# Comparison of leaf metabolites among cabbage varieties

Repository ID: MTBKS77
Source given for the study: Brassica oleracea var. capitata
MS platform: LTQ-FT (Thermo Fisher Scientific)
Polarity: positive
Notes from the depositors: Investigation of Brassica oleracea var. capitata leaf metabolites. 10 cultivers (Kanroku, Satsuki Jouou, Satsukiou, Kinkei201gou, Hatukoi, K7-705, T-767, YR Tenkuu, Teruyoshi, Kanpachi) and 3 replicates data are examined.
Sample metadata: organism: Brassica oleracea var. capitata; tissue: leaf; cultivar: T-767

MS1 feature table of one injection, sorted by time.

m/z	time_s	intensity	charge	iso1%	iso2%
829.390	236	2.9e3	-	-	-
812.922	236	1.8e3	-	-	-
308.009	237	2.2e3	-	-	-
1123.506	237	2.1e3	-	-	-
1361.716	237	1.9e3	-	-	-
1218.609	237	1.5e3	-	-	-
986.307	239	3.0e3	-	-	-
1126.619	242	1.5e3	-	-	-
844.459	244	4.4e3	-	-	-
1115.525	244	2.2e3	-	-	-
311.005	244	1.6e3	-	-	-
380.037	244	1.4e3	-	-	-
236.184	245	2.5e4	-	-	-
309.004	245	2.1e4	-	-	-
811.902	245	5.5e3	-	-	-
1119.658	245	1.8e3	-	-	-
1142.663	245	1.5e3	-	-	-
1361.330	245	1.2e3	-	-	-
811.122	245	1.2e3	-	-	-
1123.795	247	2.8e3	-	-	-
1218.471	247	2.4e3	-	-	-
311.001	249	2.1e4	-	-	-
265.954	249	1.6e4	-	-	-
267.951	249	1.5e4	-	-	-
377.041	249	6.9e3	-	-	-
1126.547	249	2.6e3	-	-	-
611.267	249	1.9e3	-	-	-
1101.633	251	8.1e3	-	-	-
810.340	251	7.1e3	-	-	-
378.040	251	3.3e3	-	-	-
1217.518	251	3.0e3	1	81	-
1103.638	251	1.6e3	-	-	-
829.892	253	2.0e3	-	-	-
1361.155	253	1.5e3	-	-	-
267.945	255	2.1e3	-	-	-
610.322	255	1.6e3	-	-	-
311.001	257	1.9e4	-	-	-
1102.618	259	5.3e3	1	37	-
378.030	259	3.8e3	-	-	-
1233.552	259	3.2e3	-	-	-
821.890	259	2.9e3	-	-	-
1220.565	259	2.9e3	-	-	-
625.249	259	1.5e3	-	-	-
609.269	261	3.1e4	-	-	-
235.179	261	2.6e4	-	-	-
1080.554	261	7.3e3	-	-	-
269.948	261	4.4e3	-	-	-
311.999	261	3.8e3	-	-	-
1114.989	261	2.1e3	-	-	-
1127.693	262	2.8e3	-	-	-
631.263	264	1.5e3	-	-	-
380.032	266	7.9e3	-	-	-
1118.649	266	1.6e3	-	-	-
811.941	266	1.5e3	-	-	-
1114.520	269	2.9e3	-	-	-
812.401	271	2.1e3	-	-	-
1126.047	272	4.2e3	-	-	-
265.957	272	1.8e3	-	-	-
223.565	272	1.2e3	-	-	-
309.004	274	1.8e4	1	10	-
307.989	274	3.8e3	-	-	-
1217.606	274	1.9e3	-	-	-
1123.505	274	1.2e3	-	-	-
821.361	274	1.2e3	-	-	-
380.032	276	1.2e4	-	-	-
312.998	276	6.9e3	-	-	-
377.041	276	6.0e3	-	-	-
1139.569	278	2.0e3	-	-	-
1361.206	278	1.3e3	-	-	-
811.343	280	2.3e3	-	-	-
308.009	280	1.5e3	-	-	-
810.478	280	1.1e3	-	-	-
223.569	283	2.4e3	-	-	-
1122.546	283	1.5e3	-	-	-
265.954	286	1.3e4	1	13	97
1123.718	286	1.3e4	-	-	-
843.455	286	8.3e3	-	-	-
540.612	286	6.1e3	-	-	-
1102.636	286	4.9e3	1	31	-
1080.222	286	2.2e3	-	-	-
311.001	288	1.9e4	-	-	-
829.390	288	2.9e3	-	-	-
580.273	288	1.7e3	-	-	-
1080.889	290	4.0e3	-	-	-
269.948	290	3.3e3	-	-	-
812.381	290	1.1e3	-	-	-
377.041	292	6.8e3	-	-	-
1103.615	292	2.2e3	-	-	-
265.954	296	1.2e4	-	-	-
312.998	296	7.3e3	-	-	-
1115.024	296	2.8e3	2	95	-
1233.551	296	2.1e3	-	-	-
1125.729	298	3.1e3	-	-	-
984.313	298	2.9e3	-	-	-
1217.520	298	2.7e3	-	-	-
308.977	298	1.3e3	-	-	-
380.032	302	9.8e3	1	26	-
843.436	302	2.0e3	-	-	-
818.870	302	1.8e3	-	-	-
609.326	302	1.8e3	-	-	-
